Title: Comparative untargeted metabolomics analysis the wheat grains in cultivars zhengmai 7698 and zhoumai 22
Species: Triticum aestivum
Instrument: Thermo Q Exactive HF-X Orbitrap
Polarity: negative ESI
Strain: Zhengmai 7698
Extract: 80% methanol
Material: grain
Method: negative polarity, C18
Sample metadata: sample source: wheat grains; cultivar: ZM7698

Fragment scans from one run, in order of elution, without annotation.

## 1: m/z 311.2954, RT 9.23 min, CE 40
118.9653   87, 146.9603   503, 149.0964   98, 174.9555   999, 183.0136   49,
242.9435   67, 290.9930   54, 300.9987   83

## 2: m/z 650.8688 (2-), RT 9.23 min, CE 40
97.8326   435, 115.9194   999, 130.9428   838, 174.9552   510, 221.6081   598,
221.6289   944, 221.6517   443, 300.9639   749, 301.0066   920, 349.0358   478,
376.7420   394, 378.9183   519, 513.5846   437, 566.6561   465, 1001.6793   513,
1068.1002   401

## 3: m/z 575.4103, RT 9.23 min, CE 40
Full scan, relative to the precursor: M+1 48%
54.0398   75, 64.0434   97, 133.0301   268, 152.9962   106, 159.0786   87,
160.1211   85, 263.8928   85, 279.2374   335, 300.9712   187, 301.0108   265,
507.2824   313, 575.4092   999

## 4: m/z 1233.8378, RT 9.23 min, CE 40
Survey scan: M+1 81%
93.9905   152, 115.8576   137, 116.8386   141, 255.2332   364, 279.2341   879,
300.9671   573, 301.0117   747, 711.0179   342, 711.1470   185, 714.5092   999,
721.3505   160, 939.1278   155

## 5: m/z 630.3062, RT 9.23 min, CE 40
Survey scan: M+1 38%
85.9784   71, 110.9745   999, 301.0013   323, 486.9507   80

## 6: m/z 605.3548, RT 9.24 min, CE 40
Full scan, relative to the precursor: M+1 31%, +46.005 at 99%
51.0742   237, 58.9611   237, 125.1190   279, 138.9302   303, 145.9982   303,
281.2520   649, 300.9765   999, 323.1037   352, 341.1151   372

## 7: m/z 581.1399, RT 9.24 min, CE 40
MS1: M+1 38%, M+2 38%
61.9872   999, 225.0113   191, 227.8565   150, 300.9687   318, 301.0107   383,
316.3523   134, 358.9977   245

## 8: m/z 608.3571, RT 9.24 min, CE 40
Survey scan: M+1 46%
89.0233   999, 134.9559   114, 300.9798   543, 504.3173   136

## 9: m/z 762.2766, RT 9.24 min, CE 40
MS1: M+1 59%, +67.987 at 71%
56.9449   245, 174.9560   306, 204.9303   240, 300.9772   999, 301.0341   326,
626.6511   268, 757.2838   304

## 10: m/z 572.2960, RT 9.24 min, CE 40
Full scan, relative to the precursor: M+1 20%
56.0337   35, 78.9579   241, 115.1177   40, 140.0080   37, 224.0721   63,
279.2007   45, 279.2333   927, 284.7888   37, 301.0026   183, 504.3090   999,
572.3008   112

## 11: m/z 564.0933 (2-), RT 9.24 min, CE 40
78.9578   53, 224.0688   40, 279.2328   527, 504.3097   999

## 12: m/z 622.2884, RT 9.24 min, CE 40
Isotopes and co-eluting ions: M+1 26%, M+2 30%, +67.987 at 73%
59.9113   100, 69.9213   107, 102.9566   412, 300.9664   653, 301.0103   999,
460.2969   148, 525.0490   132

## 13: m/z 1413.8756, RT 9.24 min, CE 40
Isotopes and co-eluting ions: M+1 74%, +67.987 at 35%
112.9839   702, 169.1770   195, 198.8773   221, 301.0010   999, 818.6118   221,
1239.7640   236

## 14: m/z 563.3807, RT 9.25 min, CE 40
56.9766   126, 90.9774   115, 112.9854   435, 206.8717   119, 208.1324   135,
250.1290   165, 300.9634   376, 301.0070   999, 425.3355   199

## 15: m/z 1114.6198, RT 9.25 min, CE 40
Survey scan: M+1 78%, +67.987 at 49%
213.7681   999, 213.7897   292, 213.8473   172, 288.0726   165, 300.9713   833,
301.0213   416, 595.2944   249, 711.6340   179, 711.8521   168, 967.2505   159

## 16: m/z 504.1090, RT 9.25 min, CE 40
78.9578   118, 168.0425   30, 224.0691   88, 279.2328   999

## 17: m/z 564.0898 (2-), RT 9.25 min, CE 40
78.9578   70, 152.9949   33, 168.0421   35, 224.0695   92, 279.2330   999,
301.0020   45, 504.3100   964

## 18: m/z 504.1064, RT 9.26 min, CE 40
78.9578   194, 168.0424   37, 224.0691   80, 279.2330   999, 301.0029   44

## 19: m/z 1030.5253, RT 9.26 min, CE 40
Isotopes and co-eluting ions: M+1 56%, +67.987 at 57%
112.9854   91, 125.1438   52, 214.0196   999, 248.0970   56, 301.0009   235,
581.5355   62, 948.1901   68

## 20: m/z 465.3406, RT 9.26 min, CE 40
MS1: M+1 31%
61.9478   25, 93.9022   28, 213.9628   45, 214.0026   185, 214.0417   94,
214.0733   36, 300.9980   100, 323.1723   37, 337.1469   39, 337.1836   144,
397.3758   40, 421.4102   46, 465.3397   999

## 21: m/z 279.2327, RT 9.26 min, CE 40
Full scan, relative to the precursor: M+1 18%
215.7718   22, 261.2251   5, 279.2328   999

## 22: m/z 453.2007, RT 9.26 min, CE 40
112.9844   999, 180.9722   224, 216.8237   39, 223.1491   36, 248.9602   396,
256.2361   39, 316.9469   48, 453.2015   299

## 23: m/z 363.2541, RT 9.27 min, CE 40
86.9931   41, 114.9890   166, 128.9038   41, 130.9827   483, 158.9776   972,
213.7551   318, 213.7768   181, 213.8032   85, 214.9958   45, 215.0215   55,
215.0558   297, 215.0927   123, 226.9659   402, 295.2302   93, 300.9739   128,
301.0129   62, 302.9886   93, 306.8318   43, 318.3915   44, 322.9957   93,
342.9966   43, 363.2534   999

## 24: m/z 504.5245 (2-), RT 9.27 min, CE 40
78.9579   110, 168.0424   37, 224.0691   90, 279.2330   999

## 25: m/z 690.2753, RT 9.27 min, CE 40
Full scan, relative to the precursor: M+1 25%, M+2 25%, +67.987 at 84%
246.9319   239, 255.9280   242, 300.9728   999, 301.0152   521, 527.4980   258

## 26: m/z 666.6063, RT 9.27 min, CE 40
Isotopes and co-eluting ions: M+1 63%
70.9842   164, 168.0990   203, 185.9034   173, 225.7829   164, 260.2384   165,
300.9681   265, 301.0113   296, 323.3370   408, 369.3396   276, 389.2969   198,
394.0802   217, 578.7631   197, 666.6100   999

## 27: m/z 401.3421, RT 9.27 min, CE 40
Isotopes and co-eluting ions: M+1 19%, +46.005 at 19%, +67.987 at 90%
57.9370   13, 68.0000   12, 81.0343   19, 112.9860   47, 159.1532   13,
292.9833   14, 300.9893   35, 340.9939   21, 351.6787   14, 359.3311   64,
401.3432   999

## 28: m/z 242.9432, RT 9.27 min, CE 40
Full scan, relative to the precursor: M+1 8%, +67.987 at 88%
118.9652   149, 146.9603   709, 174.9554   999

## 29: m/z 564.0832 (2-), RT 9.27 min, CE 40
78.9579   91, 224.0690   81, 279.2331   999, 300.9841   87, 504.3102   777

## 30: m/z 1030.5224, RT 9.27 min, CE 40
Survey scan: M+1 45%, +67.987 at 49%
92.9637   108, 112.9855   320, 150.1510   136, 229.9841   134, 277.7069   107,
300.9862   999, 415.9211   107, 458.5493   116, 497.4161   117, 557.1475   120,
578.3575   115, 709.6660   143, 709.7979   302

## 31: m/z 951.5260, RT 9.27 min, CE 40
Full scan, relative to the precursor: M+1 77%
93.9856   91, 149.0978   126, 214.1666   476, 214.1933   999, 221.1202   175,
300.9786   346, 503.2486   97, 602.2352   108, 606.0063   100, 951.5363   300

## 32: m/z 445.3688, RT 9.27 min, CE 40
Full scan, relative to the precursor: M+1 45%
71.8931   23, 75.0244   25, 81.0334   172, 104.9531   95, 110.9745   27,
123.0440   651, 153.9402   25, 213.9596   456, 237.2717   27, 240.9308   50,
300.9983   111, 377.2654   30, 445.3708   999

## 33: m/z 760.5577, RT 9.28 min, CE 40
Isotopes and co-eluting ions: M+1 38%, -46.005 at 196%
262.7460   312, 298.9290   346, 300.9815   999, 331.0226   357, 471.6769   378,
519.5512   296, 554.3602   331

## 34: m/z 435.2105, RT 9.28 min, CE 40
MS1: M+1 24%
54.9043   31, 62.0386   25, 68.9949   28, 152.9961   51, 167.0892   111,
205.1606   43, 220.0391   124, 356.0542   28, 374.1612   28, 394.9975   31,
397.3432   32, 414.9930   37, 419.1830   65, 435.2098   999

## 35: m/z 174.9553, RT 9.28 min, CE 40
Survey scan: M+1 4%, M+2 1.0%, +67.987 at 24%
118.9652   302, 146.9603   999, 160.9762   48, 174.9554   165

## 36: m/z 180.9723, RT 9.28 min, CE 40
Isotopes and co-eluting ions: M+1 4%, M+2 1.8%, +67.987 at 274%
101.0232   32, 112.9845   999, 149.0089   43

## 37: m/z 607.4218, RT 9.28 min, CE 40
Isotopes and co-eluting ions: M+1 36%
256.8249   154, 300.9775   999, 301.0210   290, 321.3065   142, 491.0209   135,
526.5983   164

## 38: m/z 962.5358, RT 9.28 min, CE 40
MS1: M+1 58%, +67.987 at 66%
112.9855   999, 261.2610   326, 263.1490   378, 300.9789   941, 303.0168   352,
418.9611   301, 549.4341   355, 686.1357   357

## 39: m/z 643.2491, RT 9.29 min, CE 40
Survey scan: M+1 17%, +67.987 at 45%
51.9597   75, 123.1383   87, 131.0469   104, 152.9963   180, 213.9467   999,
213.9729   559, 279.2371   324, 301.0022   370, 316.8876   113, 373.6659   95,
427.8005   95, 497.5718   100, 507.2802   320, 540.9729   95

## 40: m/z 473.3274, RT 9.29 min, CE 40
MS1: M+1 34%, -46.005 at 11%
79.0493   134, 87.0084   159, 167.8381   140, 205.1591   195, 217.2127   999,
300.9989   288

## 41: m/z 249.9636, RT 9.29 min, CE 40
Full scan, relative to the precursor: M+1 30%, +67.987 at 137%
112.9844   999, 113.9879   992, 145.8927   43, 205.1603   49, 206.1649   70,
217.1806   54, 217.2171   129, 234.1165   45

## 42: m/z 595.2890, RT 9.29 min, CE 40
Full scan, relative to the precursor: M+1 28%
78.9579   350, 96.9685   87, 152.9950   410, 241.0120   222, 279.2330   569,
300.9758   55, 301.0173   23, 315.0483   66, 415.2263   17, 595.2897   999

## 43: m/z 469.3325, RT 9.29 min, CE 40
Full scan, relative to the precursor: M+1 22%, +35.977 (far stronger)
54.9548   12, 72.0152   13, 105.0435   13, 112.9856   53, 122.0376   20,
135.0315   12, 152.9962   25, 214.1563   81, 214.1828   133, 241.2177   76,
248.9637   23, 300.9883   65, 365.1643   14, 399.3341   37, 425.3498   62,
427.3268   26, 469.3321   999

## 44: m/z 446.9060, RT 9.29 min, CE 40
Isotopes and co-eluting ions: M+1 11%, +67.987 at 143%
81.0334   70, 118.9666   41, 123.0439   204, 124.0491   59, 146.9603   457,
174.9554   999, 215.0791   193, 225.0079   78, 242.9434   456, 300.9738   35,
310.9344   59

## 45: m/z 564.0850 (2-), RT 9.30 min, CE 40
78.9579   63, 224.0691   75, 279.2329   832, 300.9792   61, 504.3098   999

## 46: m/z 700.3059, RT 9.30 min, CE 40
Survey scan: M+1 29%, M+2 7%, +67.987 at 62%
112.9845   999, 180.9742   190, 300.9894   471, 312.6738   84

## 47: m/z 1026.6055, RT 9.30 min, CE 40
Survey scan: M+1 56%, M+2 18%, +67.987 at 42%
101.9183   144, 192.9485   160, 214.9014   159, 279.2375   408, 301.0002   999,
348.6564   219, 507.2804   522, 594.7886   168, 701.6252   161, 710.6599   357

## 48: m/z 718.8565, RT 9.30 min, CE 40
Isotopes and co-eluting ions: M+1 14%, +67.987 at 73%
56.8923   592, 78.9149   630, 207.8558   757, 281.2550   860, 300.9742   999,
301.0056   988, 307.7991   707, 449.2957   716, 585.3021   695

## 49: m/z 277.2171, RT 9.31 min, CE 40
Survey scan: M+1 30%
70.8971   19, 92.9954   15, 143.9723   18, 146.0820   27, 147.0824   63,
192.9907   46, 216.9904   28, 220.2318   18, 228.9897   32, 233.1911   113,
236.9970   20, 256.9861   52, 257.0110   27, 277.2209   999

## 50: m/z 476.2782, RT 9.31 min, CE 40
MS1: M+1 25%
78.9579   772, 96.9686   67, 122.9143   37, 152.9965   174, 171.0072   146,
279.2330   545, 300.9953   256, 476.2783   999

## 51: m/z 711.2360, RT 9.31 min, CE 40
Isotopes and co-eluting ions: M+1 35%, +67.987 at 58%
56.9616   214, 152.9961   256, 250.0140   212, 279.2328   999, 300.9708   990,
301.0141   834, 417.3157   287, 507.2819   871

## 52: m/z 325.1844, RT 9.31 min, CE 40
72.9918   15, 149.0982   19, 161.8592   16, 163.0481   17, 183.0115   274,
184.0216   58, 199.9865   15, 264.9904   30, 276.9921   16, 284.9973   25,
300.9832   114, 304.9857   31, 305.1842   18, 325.1843   999

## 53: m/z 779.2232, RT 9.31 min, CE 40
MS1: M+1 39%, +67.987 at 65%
62.0831   164, 65.9179   162, 90.8817   169, 120.9722   169, 138.9205   228,
152.9148   207, 279.2361   233, 300.9663   332, 301.0075   999, 397.4586   191,
400.2275   218, 464.2464   213, 486.9135   201, 507.2771   381, 710.2076   438

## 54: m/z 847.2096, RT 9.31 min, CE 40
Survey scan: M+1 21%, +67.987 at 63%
61.9787   126, 65.9289   122, 136.0467   159, 169.8605   134, 181.1199   129,
190.8799   124, 216.1689   999, 216.1947   354, 300.9713   304, 301.0119   260

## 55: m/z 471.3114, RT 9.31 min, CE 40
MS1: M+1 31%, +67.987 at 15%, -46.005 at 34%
167.8292   105, 214.1897   600, 214.2163   874, 224.7562   108, 233.8096   96,
300.9930   485, 317.2968   104, 370.1385   99, 409.3162   307, 427.3224   877,
453.2680   166, 471.3124   999

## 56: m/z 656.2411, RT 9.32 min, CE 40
78.9581   133, 112.9855   288, 196.0395   143, 255.2328   999, 300.9636   254,
301.0074   554, 305.2818   113, 309.3188   129, 310.3235   183, 310.9551   99,
452.2774   703, 520.2726   283, 595.0533   107

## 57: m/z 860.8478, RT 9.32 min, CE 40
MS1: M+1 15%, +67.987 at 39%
140.0879   850, 277.8375   866, 560.0543   999, 669.3525   884

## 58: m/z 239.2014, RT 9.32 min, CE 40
74.9894   55, 91.0209   75, 102.9556   147, 223.0279   999, 239.2013   281

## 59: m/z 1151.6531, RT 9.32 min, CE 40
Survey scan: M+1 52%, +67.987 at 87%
169.9244   263, 210.9807   247, 217.8133   261, 274.0379   254, 279.0245   255,
300.9981   999, 902.8111   279

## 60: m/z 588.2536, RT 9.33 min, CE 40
66.9255   39, 78.9585   159, 88.1160   33, 112.9846   192, 196.0403   119,
248.9635   94, 255.2332   999, 301.0013   196, 316.9525   47, 452.2793   795,
520.2645   289

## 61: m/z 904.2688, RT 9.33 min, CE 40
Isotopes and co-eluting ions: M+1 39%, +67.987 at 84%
71.1017   174, 81.9925   204, 91.8710   176, 112.9853   271, 138.0421   174,
301.0067   999, 660.5293   196, 711.3145   350, 716.8188   182

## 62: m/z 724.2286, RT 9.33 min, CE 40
68.0207   153, 78.9583   261, 159.0224   176, 164.9601   205, 179.0139   231,
214.1299   225, 237.8947   179, 255.2369   391, 300.9667   706, 301.0107   999,
452.2875   212, 500.1956   199, 711.6580   582

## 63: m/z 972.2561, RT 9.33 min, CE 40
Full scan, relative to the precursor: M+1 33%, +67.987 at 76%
141.1552   127, 255.2363   400, 300.9774   999, 301.0198   242, 452.2817   397,
711.6058   374
